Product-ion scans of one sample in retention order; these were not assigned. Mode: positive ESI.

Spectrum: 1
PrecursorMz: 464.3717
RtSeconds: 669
mz: [447.110,381.178,280.132,102.133,88.116,74.098]
intensity: [10,7,2,4,12,100]

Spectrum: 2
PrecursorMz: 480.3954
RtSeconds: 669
mz: [480.398,463.396,463.378,463.307,463.132,445.365,427.337,422.250,414.277,393.230,372.999,372.971,372.956,339.292,313.223,149.044,102.129,90.118,89.116,88.113]
intensity: [100,2,12,4,3,5,4,4,4,4,5,16,2,17,3,2,4,5,40,83]

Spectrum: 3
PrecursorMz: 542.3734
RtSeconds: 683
mz: [542.367,525.344,525.316,524.384,507.335,507.299,495.309,477.298,477.282,374.956,358.181,253.043,253.030,237.040,235.027,225.006,222.994,212.970,206.992,196.975,194.992,88.114]
intensity: [90,24,6,3,100,3,8,13,8,10,3,17,15,4,14,63,7,2,8,14,3,4]

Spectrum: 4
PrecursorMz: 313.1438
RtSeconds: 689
mz: [313.144,269.036,255.053,235.995,231.058,230.089,226.987,222.120,205.087,192.997,187.030,149.022,121.034,105.029,91.056,65.040,62.983,57.077]
intensity: [34,14,5,5,2,2,3,2,24,2,6,100,2,11,70,3,2,3]

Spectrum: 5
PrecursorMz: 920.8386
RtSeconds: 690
mz: [920.842,647.578,623.577,535.465,369.353,367.336]
intensity: [100,15,98,2,8,3]

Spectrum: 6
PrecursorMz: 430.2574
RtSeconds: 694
mz: [412.374,394.000,369.885,325.943,276.205,241.052,234.152,219.129,215.144,206.124,205.132,205.114,192.104,166.095,165.091,164.117,163.109,150.102,149.095,135.075,102.129,88.113]
intensity: [6,9,14,19,7,7,7,7,6,11,6,11,6,37,81,16,25,9,6,10,85,100]

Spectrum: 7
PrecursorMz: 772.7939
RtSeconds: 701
mz: [772.790,755.764,643.640,571.617,531.511,517.501,492.550,475.524,298.274,279.232,184.074,139.148,125.132,111.117,97.102]
intensity: [100,75,3,3,2,2,5,40,3,4,11,2,2,2,2]

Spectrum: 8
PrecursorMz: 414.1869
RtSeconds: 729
mz: [414.183,378.918,353.934,341.196,302.148,102.128,88.113,74.100]
intensity: [17,14,5,3,7,13,100,2]

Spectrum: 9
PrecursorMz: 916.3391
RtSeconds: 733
mz: [916.339,614.892,613.891,612.885,611.878,610.873,609.883]
intensity: [100,2,13,33,37,4,1]

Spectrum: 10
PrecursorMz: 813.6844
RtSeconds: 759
mz: [813.680,795.674,628.540,185.075,184.073]
intensity: [100,1,1,1,27]

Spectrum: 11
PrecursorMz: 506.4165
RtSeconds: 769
mz: [506.420,116.144,88.113]
intensity: [43,100,18]

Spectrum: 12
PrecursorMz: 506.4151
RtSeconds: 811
mz: [506.418,471.228,116.143,102.129,88.114,74.098]
intensity: [44,3,100,2,16,3]

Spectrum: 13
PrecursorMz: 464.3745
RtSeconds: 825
mz: [464.373,447.348,447.117,431.090,429.370,429.086,343.017,102.128,88.112,74.098]
intensity: [100,2,8,3,3,3,5,2,4,62]

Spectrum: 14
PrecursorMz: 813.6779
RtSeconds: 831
mz: [813.683,795.676,628.541,185.078,184.073]
intensity: [100,1,1,1,27]

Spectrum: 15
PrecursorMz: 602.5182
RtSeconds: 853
mz: [585.428,537.255,537.239,525.222,525.200,417.261,416.257,415.257,284.963,133.084,89.061,88.113,88.078]
intensity: [4,3,3,11,3,15,14,3,2,4,3,100,2]

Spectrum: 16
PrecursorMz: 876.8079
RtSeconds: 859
mz: [876.799,859.774,603.533,602.524,579.529,578.522,577.515,576.503,575.501]
intensity: [100,2,35,1,2,1,64,2,2]

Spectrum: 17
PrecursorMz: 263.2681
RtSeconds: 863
mz: [263.270,221.105,203.113,203.076,203.033,162.008,161.067,146.154,143.055,143.018,142.977,132.138,104.993,101.951,101.010,88.113,86.098,82.999]
intensity: [29,2,16,9,3,4,2,3,24,5,2,100,8,5,13,2,15,8]

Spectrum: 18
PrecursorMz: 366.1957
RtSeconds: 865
mz: [366.196,348.982,331.951,321.900,314.925,307.139,296.918,286.891,282.184,279.094,263.018,262.012,257.212,221.084,201.048,139.010,88.113]
intensity: [27,4,7,3,6,3,3,2,2,100,6,2,2,2,15,3,47]

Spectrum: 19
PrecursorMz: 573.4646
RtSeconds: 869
mz: [573.468,513.206,59.064]
intensity: [100,3,23]

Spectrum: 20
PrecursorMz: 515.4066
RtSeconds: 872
mz: [515.414,455.226,437.216,414.265,329.213,161.028,143.017,125.109,115.020,102.126,89.008,88.115,55.022,55.017]
intensity: [100,46,27,8,29,1,16,1,2,2,2,8,1,1]

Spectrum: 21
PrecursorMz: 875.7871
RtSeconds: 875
mz: [875.787,858.755,788.611,760.591,604.538,603.536,602.523,601.520,578.522,577.519,576.506,575.504]
intensity: [100,3,3,1,6,3,17,9,14,7,23,11]

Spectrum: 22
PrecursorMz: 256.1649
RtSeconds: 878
mz: [256.167,239.143,214.155,196.018,196.001,195.953,177.109,163.074,154.977,135.966,133.086,127.086,119.086,113.952,105.034,102.093,89.061,88.113,85.041,84.083,77.039,59.052]
intensity: [60,100,14,3,4,30,3,73,20,5,10,23,3,11,26,3,7,3,9,4,3,5]

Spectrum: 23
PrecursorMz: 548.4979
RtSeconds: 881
mz: [548.503,531.478,513.407,489.269,489.247,475.414,419.353,219.175,205.123,167.071,163.111,149.060,107.050,102.129,88.113]
intensity: [96,17,3,3,2,100,94,3,5,22,7,44,20,3,4]

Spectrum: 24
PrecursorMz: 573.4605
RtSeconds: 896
mz: [573.464,556.322,556.225,538.394,538.338,538.311,537.224,522.277,513.282,513.177,469.225,455.228,447.998,413.256,407.143,335.129,270.960,261.108,175.145,133.084,59.063]
intensity: [100,1,1,3,2,2,1,1,1,4,2,5,1,1,1,1,1,2,1,2,16]

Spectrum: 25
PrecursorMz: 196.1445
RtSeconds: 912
mz: [196.143,179.107,179.095,179.052,161.103,154.977,154.096,154.056,150.095,137.106,131.958,113.986,113.951,112.050,110.988,109.040,97.076,84.085,71.941,69.963,59.064,54.942]
intensity: [67,7,10,4,4,85,26,4,4,7,3,9,100,27,3,3,3,4,11,13,3,7]

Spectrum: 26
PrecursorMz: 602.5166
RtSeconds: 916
mz: [602.516,585.441,537.253,525.230,417.264,416.262,415.263,177.113,133.087,88.114]
intensity: [100,2,7,5,9,5,2,2,3,60]

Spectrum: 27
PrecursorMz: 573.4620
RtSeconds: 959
mz: [573.465,455.217,88.111,59.064]
intensity: [100,2,1,22]

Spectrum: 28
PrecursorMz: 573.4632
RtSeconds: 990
mz: [573.464,59.064]
intensity: [100,20]

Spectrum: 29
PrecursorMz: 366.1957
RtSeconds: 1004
mz: [366.200,348.983,331.953,296.911,279.093,263.017,223.105,201.046,88.113]
intensity: [34,3,4,4,100,3,3,12,49]

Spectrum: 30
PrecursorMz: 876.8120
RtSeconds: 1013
mz: [876.799,859.775,603.534,602.516,579.530,578.525,577.517,576.507,575.502]
intensity: [100,2,36,1,2,1,61,2,2]

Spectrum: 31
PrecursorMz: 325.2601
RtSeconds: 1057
mz: [325.259,308.142,307.009,283.163,264.984,264.951,242.183,238.153,223.104,222.973,220.973,208.169,204.991,182.081,181.058,127.089,107.968,102.126,88.113]
intensity: [78,7,5,6,62,5,8,23,18,20,12,4,3,3,5,7,4,4,100]

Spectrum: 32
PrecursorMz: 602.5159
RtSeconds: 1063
mz: [525.221,417.260,416.259,133.086,89.059,88.113]
intensity: [2,12,6,3,2,100]

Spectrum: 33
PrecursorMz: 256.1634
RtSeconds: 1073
mz: [239.141,226.138,221.116,214.152,214.106,197.092,196.147,169.105,163.075,155.080,155.045,133.088,127.089,117.088,110.023,105.035,102.095,89.062,88.114,85.042,84.083,59.054]
intensity: [100,3,3,14,4,8,7,3,62,5,4,9,24,5,4,21,3,5,5,10,5,4]

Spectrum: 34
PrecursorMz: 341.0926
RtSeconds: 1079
mz: [341.096,304.904,280.944,280.910,278.886,265.065,260.854,229.044,218.967,218.956,218.944,218.925,217.937,167.091,167.078,166.917,165.079,165.067,158.905,152.067,152.058,127.088]
intensity: [100,4,5,11,3,3,6,14,6,3,3,2,2,3,2,4,2,3,9,2,2,1]

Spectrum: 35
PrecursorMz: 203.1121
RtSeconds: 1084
mz: [203.111,186.114,143.055,143.028,143.014,142.973,101.010,98.977,82.999,60.055]
intensity: [43,14,100,7,5,3,49,2,81,4]

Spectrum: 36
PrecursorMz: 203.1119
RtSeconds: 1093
mz: [203.113,161.970,143.054,143.024,128.957,111.006,102.088,101.973,101.009,82.998]
intensity: [22,3,100,22,8,7,18,9,55,91]

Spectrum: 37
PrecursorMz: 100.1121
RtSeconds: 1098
mz: [100.114,83.088,59.066,55.082,55.058,53.043]
intensity: [100,80,3,3,85,2]

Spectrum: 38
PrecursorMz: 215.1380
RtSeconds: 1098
mz: [215.135,198.137,197.127,196.967,196.937,173.125,173.088,155.118,155.089,154.978,154.927,131.961,131.082,128.087,113.950,112.926,89.037,86.059,85.043,71.938,70.068,69.962]
intensity: [62,14,14,8,11,31,27,8,18,92,35,20,18,9,100,34,8,17,9,3,3,7]

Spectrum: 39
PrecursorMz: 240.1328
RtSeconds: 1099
mz: [240.136,223.119,223.105,205.101,198.087,198.076,195.122,181.100,181.088,180.978,156.047,153.100,149.029,149.014,139.049,127.086,127.047,106.036,97.074,85.042,84.082,59.051]
intensity: [100,4,6,2,6,3,14,2,3,38,7,8,5,3,3,33,3,2,2,27,2,3]

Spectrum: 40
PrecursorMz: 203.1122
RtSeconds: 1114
mz: [203.113,185.133,161.967,161.068,143.055,143.020,125.030,125.010,119.018,115.068,111.004,102.099,101.950,101.010,82.999,61.930]
intensity: [37,3,9,7,84,18,2,3,3,2,4,4,5,76,100,3]

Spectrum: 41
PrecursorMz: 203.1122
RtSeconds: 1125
mz: [203.112,186.113,186.071,186.062,161.967,161.097,146.096,143.055,143.035,143.019,128.957,125.024,111.006,102.097,101.949,101.009,98.981,83.000,59.066]
intensity: [34,15,4,5,7,3,2,100,5,16,2,6,12,5,3,72,3,91,2]

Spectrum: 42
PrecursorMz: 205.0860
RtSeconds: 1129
mz: [205.087,188.102,186.996,170.967,169.966,146.931,145.052,145.016,127.955,118.085,103.007,98.977,84.997]
intensity: [19,18,48,64,40,5,96,32,55,5,79,13,100]

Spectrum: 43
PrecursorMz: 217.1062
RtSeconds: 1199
mz: [200.105,175.985,173.086,158.011,157.019,156.935,156.920,115.963,111.044,98.977,92.060,83.050,54.986]
intensity: [8,23,3,35,70,9,10,9,4,100,6,4,3]

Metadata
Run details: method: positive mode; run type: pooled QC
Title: Metabolomics Workbench ST000674 - GNPS - Bmal1-ethanol based diet and liver injury
MassIVE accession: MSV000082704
